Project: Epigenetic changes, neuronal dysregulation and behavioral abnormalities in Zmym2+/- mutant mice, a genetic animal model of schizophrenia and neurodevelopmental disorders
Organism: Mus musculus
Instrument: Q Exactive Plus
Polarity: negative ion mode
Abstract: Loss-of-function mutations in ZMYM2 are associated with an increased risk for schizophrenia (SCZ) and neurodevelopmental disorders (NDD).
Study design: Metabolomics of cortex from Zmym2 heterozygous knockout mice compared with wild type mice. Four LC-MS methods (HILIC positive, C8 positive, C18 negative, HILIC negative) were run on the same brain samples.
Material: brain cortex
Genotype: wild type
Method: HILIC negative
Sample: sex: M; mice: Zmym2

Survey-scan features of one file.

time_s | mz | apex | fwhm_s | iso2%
290 | 150.846 | 2.8e5 | 1 | -
290 | 122.976 | 2.7e5 | 2 | -
290 | 151.034 | 3.2e5 | 7 | -
291 | 124.999 | 7.6e5 | 5 | -
292 | 122.976 | 2.5e5 | 2 | -
292 | 129.019 | 2.2e5 | 2 | -
292 | 93.046 | 1.2e5 | 5 | -
292 | 99.008 | 4.8e5 | 4 | -
292 | 124.988 | 1.5e5 | 3 | -
292 | 89.024 | 1.3e6 | 9 | -
292 | 94.981 | 7.2e5 | 1 | -
293 | 97.988 | 2.8e5 | 2 | -
293 | 73.030 | 2.7e5 | 3 | -
293 | 328.985 | 1.9e5 | 27 | -
293 | 75.009 | 1.5e5 | 4 | -
293 | 410.988 | 1.5e5 | 21 | -
293 | 76.970 | 9.4e5 | 3 | -
293 | 246.981 | 3.0e5 | 27 | -
293 | 204.971 | 1.9e5 | 27 | -
293 | 90.986 | 1.2e5 | 40 | -
294 | 99.009 | 7.4e5 | 2 | -
294 | 231.135 | 1.3e5 | 6 | -
294 | 94.981 | 7.0e5 | 2 | -
294 | 130.087 | 2.0e5 | 7 | -
294 | 283.069 | 1.3e5 | 4 | -
295 | 193.036 | 1.6e5 | 4 | -
295 | 124.988 | 2.6e5 | 6 | -
295 | 122.976 | 2.6e5 | 2 | -
295 | 145.062 | 1.1e5 | 18 | -
296 | 129.019 | 3.9e5 | 5 | -
296 | 99.009 | 8.9e5 | 3 | -
296 | 146.966 | 8.3e5 | 8 | -
296 | 71.014 | 6.0e5 | 6 | -
296 | 257.987 | 4.8e5 | 9 | -
296 | 83.014 | 1.1e5 | 14 | -
296 | 124.007 | 1.1e5 | 8 | -
296 | 97.988 | 2.4e5 | 3 | -
297 | 76.970 | 9.8e5 | 3 | -
297 | 94.981 | 8.2e5 | 3 | -
297 | 108.996 | 2.9e5 | 20 | -
297 | 89.024 | 1.2e6 | 1 | -
297 | 102.056 | 4.0e5 | 3 | -
297 | 128.035 | 3.5e5 | 2 | -
297 | 75.009 | 1.1e5 | 2 | -
298 | 128.035 | 9.6e5 | 1 | -
298 | 124.999 | 5.9e5 | 10 | -
298 | 71.014 | 5.6e5 | 4 | -
298 | 73.030 | 2.7e5 | 5 | -
299 | 94.981 | 7.4e5 | 3 | -
299 | 124.988 | 2.3e5 | 1 | -
299 | 168.028 | 1.0e6 | 1 | -
300 | 123.992 | 5.8e5 | 4 | -
300 | 129.039 | 1.4e5 | 1 | -
300 | 88.040 | 4.4e5 | 2 | -
300 | 122.976 | 2.5e5 | 2 | -
300 | 76.970 | 1.0e6 | 4 | -
301 | 99.009 | 8.6e5 | 6 | -
301 | 124.988 | 2.4e5 | 2 | -
301 | 332.035 | 1.5e5 | 3 | -
301 | 97.988 | 2.8e5 | 15 | -
301 | 94.981 | 7.3e5 | 1 | -
301 | 100.040 | 1.2e5 | 2 | -
301 | 231.024 | 6.5e5 | 3 | -
301 | 73.030 | 2.8e5 | 5 | -
301 | 90.986 | 1.2e5 | 4 | -
302 | 250.031 | 7.7e5 | 5 | -
302 | 550.062 | 2.6e5 | 4 | -
303 | 123.992 | 5.6e5 | 8 | -
303 | 528.080 | 3.0e5 | 4 | -
303 | 102.052 | 2.3e5 | 2 | -
303 | 75.009 | 1.2e5 | 4 | -
303 | 359.045 | 1.1e6 | 5 | -
303 | 167.021 | 1.1e6 | 4 | -
304 | 147.043 | 6.0e5 | 4 | -
304 | 100.040 | 4.5e5 | 5 | -
304 | 536.046 | 2.3e5 | 5 | -
304 | 98.025 | 1.2e5 | 25 | -
304 | 148.050 | 1.3e6 | 5 | -
304 | 85.030 | 4.3e5 | 5 | -
304 | 228.049 | 1.8e5 | 6 | -
304 | 360.049 | 1.8e5 | 4 | -
304 | 244.014 | 1.8e5 | 5 | -
305 | 169.031 | 3.7e5 | 6 | -
305 | 514.065 | 2.7e5 | 6 | -
305 | 74.025 | 1.5e5 | 7 | -
305 | 129.020 | 6.8e5 | 10 | -
305 | 132.025 | 5.4e5 | 2 | -
305 | 132.022 | 1.8e5 | 4 | -
305 | 155.002 | 1.2e5 | 7 | -
305 | 101.024 | 4.8e5 | 8 | -
305 | 84.045 | 1.6e5 | 6 | -
305 | 132.014 | 1.2e5 | 5 | -
305 | 345.030 | 7.8e5 | 7 | -
306 | 133.027 | 4.9e5 | 6 | -
306 | 500.049 | 2.4e5 | 5 | -
306 | 522.031 | 2.1e5 | 6 | -
306 | 89.037 | 1.9e5 | 5 | -
306 | 691.069 | 1.3e5 | 3 | -
307 | 323.048 | 1.1e6 | 6 | -
307 | 122.976 | 3.1e5 | 10 | -
307 | 72.009 | 2.9e5 | 5 | -
307 | 309.032 | 5.5e5 | 4 | -
307 | 99.009 | 3.6e5 | 2 | -
307 | 324.051 | 1.4e5 | 5 | -
307 | 70.030 | 1.2e5 | 4 | -
308 | 154.012 | 9.6e5 | 5 | -
308 | 76.970 | 7.6e5 | 6 | -
308 | 677.054 | 1.3e5 | 3 | -
308 | 229.999 | 1.2e5 | 6 | -
308 | 331.014 | 6.0e5 | 5 | -
308 | 508.015 | 1.4e5 | 4 | -
308 | 214.034 | 1.4e5 | 5 | -
308 | 131.083 | 1.9e5 | 10 | -
309 | 73.030 | 2.4e5 | 3 | -
309 | 486.033 | 1.5e5 | 4 | -
309 | 487.100 | 1.3e5 | 4 | -
310 | 217.008 | 5.1e5 | 3 | -
310 | 428.027 | 1.8e5 | 4 | -
310 | 76.970 | 1.1e6 | 2 | -
310 | 236.016 | 4.7e5 | 4 | -
310 | 124.999 | 5.3e5 | 9 | -
310 | 73.030 | 2.6e5 | 6 | -
310 | 231.024 | 2.0e5 | 2 | -
310 | 96.976 | 2.0e5 | 3 | -
310 | 124.988 | 1.5e5 | 1 | -
311 | 122.976 | 2.5e5 | 1 | -
312 | 123.992 | 5.1e5 | 6 | -
312 | 99.009 | 4.5e5 | 5 | -
312 | 98.972 | 4.3e5 | 2 | -
312 | 173.958 | 4.1e5 | 4 | -
312 | 99.006 | 1.7e5 | 11 | -
312 | 160.062 | 3.9e5 | 4 | -
313 | 76.970 | 1.1e6 | 3 | -
313 | 94.981 | 9.0e5 | 2 | -
313 | 96.976 | 4.0e5 | 3 | -
313 | 227.102 | 3.7e5 | 10 | -
313 | 151.026 | 1.6e5 | 16 | -
313 | 98.972 | 7.5e5 | 1 | -
314 | 94.981 | 8.5e5 | 2 | -
314 | 98.972 | 1.3e6 | 1 | -
314 | 99.009 | 4.2e5 | 7 | -
314 | 97.988 | 2.3e5 | 2 | -
314 | 230.076 | 1.3e5 | 8 | -
315 | 246.981 | 1.7e5 | 32 | -
315 | 204.971 | 1.1e5 | 29 | -
315 | 76.970 | 1.2e6 | 2 | -
315 | 122.976 | 3.0e5 | 5 | -
316 | 94.981 | 9.5e5 | 1 | -
317 | 76.970 | 1.2e6 | 2 | -
317 | 94.981 | 8.0e5 | 2 | -
317 | 123.992 | 4.6e5 | 3 | -
317 | 257.987 | 2.5e5 | 33 | -
317 | 73.030 | 2.4e5 | 3 | -
317 | 129.019 | 1.8e5 | 2 | -
317 | 78.966 | 7.1e5 | 1 | -
317 | 89.024 | 1.1e6 | 3 | -
317 | 128.035 | 2.4e5 | 2 | -
318 | 76.970 | 1.0e6 | 1 | -
318 | 146.966 | 9.1e5 | 15 | -
318 | 99.972 | 2.1e5 | 3 | -
318 | 76.970 | 1.3e6 | 1 | -
319 | 94.981 | 9.1e5 | 4 | -
319 | 99.972 | 2.4e5 | 1 | -
320 | 78.966 | 1.0e6 | 1 | -
320 | 221.060 | 1.8e5 | 5 | -
320 | 124.999 | 4.3e5 | 4 | -
320 | 122.976 | 3.1e5 | 5 | -
321 | 73.030 | 2.4e5 | 2 | -
321 | 97.988 | 2.1e5 | 6 | -
321 | 99.008 | 3.3e5 | 2 | -
321 | 293.176 | 1.5e5 | 82 | -
321 | 78.966 | 1.2e6 | 2 | -
321 | 96.976 | 1.3e6 | 7 | -
321 | 130.087 | 1.8e5 | 2 | -
322 | 129.019 | 1.5e5 | 2 | -
322 | 176.949 | 1.7e5 | 12 | -
322 | 78.966 | 1.2e6 | 4 | -
322 | 130.087 | 1.8e5 | 1 | -
322 | 76.970 | 1.4e6 | 7 | -
322 | 94.981 | 1.0e6 | 2 | -
322 | 108.996 | 3.3e5 | 81 | -
322 | 100.969 | 2.0e5 | 7 | -
322 | 178.945 | 1.2e5 | 9 | -
323 | 99.972 | 3.1e5 | 9 | -
323 | 73.030 | 2.8e5 | 15 | -
323 | 124.999 | 4.3e5 | 1 | -
324 | 123.992 | 4.9e5 | 5 | -
324 | 122.976 | 3.2e5 | 3 | -
324 | 231.099 | 1.3e5 | 5 | -
324 | 124.988 | 1.1e5 | 3 | -
324 | 124.999 | 4.3e5 | 2 | -
324 | 177.040 | 1.6e5 | 80 | -
324 | 253.050 | 1.1e5 | 4 | -
325 | 94.981 | 1.1e6 | 2 | -
325 | 123.992 | 4.5e5 | 3 | -
325 | 100.969 | 1.8e5 | 5 | -
326 | 78.966 | 1.1e6 | 2 | -
326 | 96.976 | 1.2e6 | 2 | -
326 | 94.981 | 1.0e6 | 3 | -
327 | 124.999 | 4.0e5 | 3 | -
328 | 122.976 | 3.3e5 | 2 | -
328 | 132.030 | 1.5e5 | 17 | -
328 | 76.970 | 1.3e6 | 1 | -
328 | 130.087 | 1.9e5 | 4 | -
328 | 176.043 | 2.3e5 | 77 | -
329 | 78.966 | 8.3e5 | 4 | -
329 | 122.976 | 3.3e5 | 1 | -
329 | 76.970 | 1.3e6 | 3 | -
329 | 173.958 | 5.4e5 | 18 | -
330 | 96.976 | 1.0e6 | 4 | -
330 | 100.969 | 1.1e5 | 4 | -
330 | 146.966 | 1.0e6 | 6 | -
330 | 123.992 | 4.5e5 | 9 | -
330 | 122.976 | 3.7e5 | 4 | -
330 | 129.019 | 1.6e5 | 14 | -
330 | 75.009 | 1.1e5 | 8 | -
330 | 97.988 | 2.0e5 | 2 | -
330 | 128.035 | 1.3e5 | 4 | -
331 | 130.087 | 2.0e5 | 2 | -
331 | 94.981 | 9.5e5 | 2 | -
332 | 94.981 | 9.0e5 | 1 | -
333 | 94.981 | 9.5e5 | 1 | -
334 | 96.976 | 8.1e5 | 15 | -
334 | 124.999 | 4.0e5 | 2 | -
334 | 254.961 | 1.5e5 | 76 | -
334 | 122.976 | 3.6e5 | 2 | -
335 | 130.087 | 1.9e5 | 4 | -
335 | 146.966 | 1.0e6 | 16 | -
335 | 78.966 | 5.2e5 | 3 | -
335 | 99.009 | 3.1e5 | 14 | -
337 | 130.087 | 1.7e5 | 2 | -
337 | 76.970 | 1.2e6 | 3 | -
337 | 94.981 | 9.7e5 | 3 | -
337 | 123.992 | 4.2e5 | 2 | -
337 | 122.976 | 3.8e5 | 1 | -
338 | 97.988 | 1.8e5 | 5 | -
338 | 76.970 | 1.2e6 | 2 | -
339 | 94.981 | 9.6e5 | 2 | -
339 | 97.988 | 1.7e5 | 5 | -
339 | 123.992 | 4.4e5 | 2 | -
339 | 122.976 | 3.5e5 | 4 | -
340 | 78.966 | 3.6e5 | 3 | -
340 | 73.030 | 2.5e5 | 7 | -
340 | 124.999 | 3.5e5 | 1 | -
341 | 76.970 | 1.3e6 | 4 | -
341 | 94.981 | 1.1e6 | 2 | -
341 | 98.972 | 9.0e5 | 7 | -
341 | 130.087 | 1.9e5 | 7 | -
342 | 123.992 | 3.7e5 | 1 | -
342 | 124.999 | 3.5e5 | 1 | -
342 | 289.116 | 1.8e5 | 4 | -
342 | 258.039 | 1.6e5 | 4 | -
342 | 124.999 | 3.3e5 | 2 | -
343 | 122.976 | 3.5e5 | 2 | -
344 | 122.976 | 3.1e5 | 1 | -
344 | 97.988 | 1.7e5 | 2 | -
344 | 123.992 | 3.7e5 | 2 | -
345 | 279.567 | 1.6e5 | 5 | -
345 | 78.966 | 2.7e5 | 5 | -
345 | 130.087 | 1.8e5 | 8 | -
346 | 76.970 | 1.3e6 | 3 | -
346 | 124.999 | 3.4e5 | 2 | -
346 | 97.988 | 1.7e5 | 2 | -
346 | 122.976 | 3.9e5 | 2 | -
346 | 73.030 | 2.6e5 | 3 | -
347 | 174.993 | 1.1e5 | 80 | -
347 | 122.976 | 3.4e5 | 2 | -
347 | 97.988 | 1.7e5 | 1 | -
347 | 123.992 | 3.8e5 | 3 | -
348 | 98.972 | 4.7e5 | 11 | -
348 | 97.988 | 1.7e5 | 2 | -
349 | 124.999 | 3.3e5 | 5 | -
349 | 94.981 | 1.1e6 | 7 | -
349 | 76.970 | 1.4e6 | 4 | -
350 | 419.064 | 5.0e5 | 22 | -
350 | 99.009 | 2.4e5 | 3 | -
350 | 123.992 | 3.8e5 | 3 | -
350 | 306.077 | 2.3e5 | 23 | -
350 | 445.054 | 1.4e6 | 5 | 3
351 | 94.981 | 9.5e5 | 1 | -
351 | 122.976 | 3.5e5 | 2 | -
351 | 467.036 | 2.0e5 | 5 | -
351 | 418.068 | 1.3e5 | 23 | -
351 | 437.075 | 2.1e5 | 25 | -
352 | 94.981 | 8.8e5 | 1 | -
352 | 129.019 | 1.1e5 | 3 | -
353 | 94.981 | 1.1e6 | 5 | -
353 | 73.030 | 2.6e5 | 7 | -
353 | 78.966 | 2.1e5 | 5 | -
353 | 167.997 | 2.0e5 | 4 | -
354 | 146.966 | 8.4e5 | 10 | -
354 | 123.991 | 3.5e5 | 2 | -
354 | 120.013 | 2.1e5 | 5 | 6
354 | 97.988 | 1.7e5 | 6 | -
354 | 239.017 | 1.6e5 | 5 | -
354 | 119.017 | 1.6e5 | 84 | -
354 | 129.019 | 1.2e5 | 2 | -
355 | 186.974 | 4.1e5 | 80 | -
355 | 122.976 | 3.9e5 | 5 | -
355 | 201.026 | 1.1e5 | 87 | -
355 | 89.024 | 1.1e6 | 7 | -
355 | 130.087 | 2.0e5 | 5 | -
355 | 78.966 | 1.9e5 | 4 | -
356 | 123.992 | 3.5e5 | 1 | -
356 | 96.976 | 3.3e5 | 31 | -
356 | 124.999 | 3.2e5 | 3 | -
357 | 78.959 | 3.5e5 | 2 | -
357 | 123.992 | 3.4e5 | 2 | -
357 | 129.019 | 1.2e5 | 2 | -
358 | 122.976 | 3.9e5 | 2 | -
358 | 94.981 | 1.1e6 | 2 | -
358 | 78.959 | 5.9e5 | 1 | -
358 | 390.255 | 1.4e5 | 83 | -
359 | 73.030 | 2.6e5 | 8 | -
359 | 122.976 | 3.7e5 | 2 | -
359 | 122.985 | 1.7e5 | 3 | -
360 | 98.972 | 2.4e5 | 2 | -
360 | 94.981 | 1.0e6 | 1 | -
360 | 76.970 | 1.3e6 | 4 | -
361 | 94.981 | 1.1e6 | 3 | -
361 | 122.976 | 4.0e5 | 2 | -
361 | 124.999 | 2.8e5 | 1 | -
361 | 123.992 | 3.4e5 | 8 | -
361 | 122.985 | 2.5e5 | 2 | -
361 | 169.047 | 2.2e5 | 11 | -
362 | 78.959 | 1.0e6 | 9 | -
362 | 99.009 | 3.8e5 | 33 | -
362 | 98.972 | 2.2e5 | 5 | -
362 | 122.985 | 2.1e5 | 1 | -
362 | 76.970 | 1.3e6 | 3 | -
363 | 242.080 | 9.6e5 | 10 | -
363 | 122.976 | 3.8e5 | 4 | -
363 | 124.999 | 2.9e5 | 5 | -
363 | 97.988 | 1.5e5 | 3 | -
363 | 129.019 | 1.3e5 | 6 | -
363 | 434.300 | 1.2e5 | 81 | -
364 | 89.024 | 1.1e6 | 13 | -
364 | 94.981 | 1.1e6 | 2 | -
365 | 115.004 | 2.7e5 | 8 | -
366 | 73.030 | 2.6e5 | 4 | -
366 | 71.014 | 4.3e5 | 4 | -
366 | 98.972 | 1.9e5 | 2 | -
366 | 129.019 | 1.4e5 | 5 | -
366 | 76.970 | 1.4e6 | 4 | -
367 | 94.981 | 1.2e6 | 8 | -
367 | 78.959 | 6.6e5 | 4 | -
367 | 173.009 | 1.4e6 | 6 | -
367 | 71.014 | 4.0e5 | 1 | -
367 | 97.988 | 1.6e5 | 5 | -
368 | 71.014 | 4.7e5 | 4 | -
369 | 122.976 | 4.3e5 | 3 | -
369 | 98.972 | 1.9e5 | 1 | -
369 | 130.087 | 1.9e5 | 10 | -
369 | 98.972 | 1.9e5 | 2 | -
370 | 193.054 | 1.4e5 | 81 | -
370 | 122.985 | 1.3e5 | 3 | -
370 | 124.999 | 2.9e5 | 4 | -
370 | 97.988 | 1.4e5 | 7 | -
370 | 129.019 | 1.2e5 | 17 | -
370 | 449.292 | 1.1e5 | 80 | -
371 | 253.021 | 1.2e5 | 78 | -
371 | 76.970 | 1.5e6 | 5 | -
371 | 433.297 | 4.9e5 | 88 | -
371 | 123.992 | 3.1e5 | 1 | -
372 | 174.955 | 5.4e5 | 77 | -
372 | 158.912 | 2.4e5 | 25 | -
372 | 160.912 | 2.2e5 | 24 | -
372 | 168.963 | 2.1e5 | 79 | -
372 | 124.999 | 2.7e5 | 1 | -
373 | 123.991 | 3.3e5 | 1 | -
373 | 173.009 | 1.3e6 | 2 | -
373 | 122.976 | 4.4e5 | 3 | -
374 | 94.981 | 1.1e6 | 2 | -
374 | 123.992 | 3.1e5 | 2 | -
375 | 173.009 | 1.2e6 | 6 | -
375 | 122.976 | 3.8e5 | 2 | -
375 | 98.972 | 1.8e5 | 16 | -
375 | 123.992 | 3.0e5 | 2 | -
375 | 94.981 | 1.2e6 | 3 | -
375 | 292.892 | 2.8e5 | 25 | -
375 | 199.970 | 1.1e5 | 4 | -
377 | 124.999 | 2.6e5 | 9 | -
378 | 232.925 | 1.1e6 | 66 | -
378 | 233.924 | 1.7e5 | 64 | -
378 | 122.976 | 4.0e5 | 3 | -
378 | 123.992 | 2.8e5 | 3 | -
378 | 407.282 | 4.5e5 | 86 | -
378 | 97.988 | 1.3e5 | 5 | -
379 | 76.970 | 1.4e6 | 2 | -
379 | 94.981 | 1.2e6 | 2 | -
380 | 229.083 | 1.3e5 | 7 | -
380 | 173.958 | 8.3e5 | 59 | 4
380 | 122.976 | 4.1e5 | 2 | -
380 | 123.992 | 3.2e5 | 1 | -
380 | 234.922 | 1.1e5 | 65 | -
381 | 76.970 | 1.5e6 | 1 | -
381 | 94.981 | 1.1e6 | 4 | -
382 | 78.959 | 2.3e5 | 3 | -
382 | 122.976 | 4.2e5 | 3 | -
382 | 73.030 | 3.0e5 | 15 | -
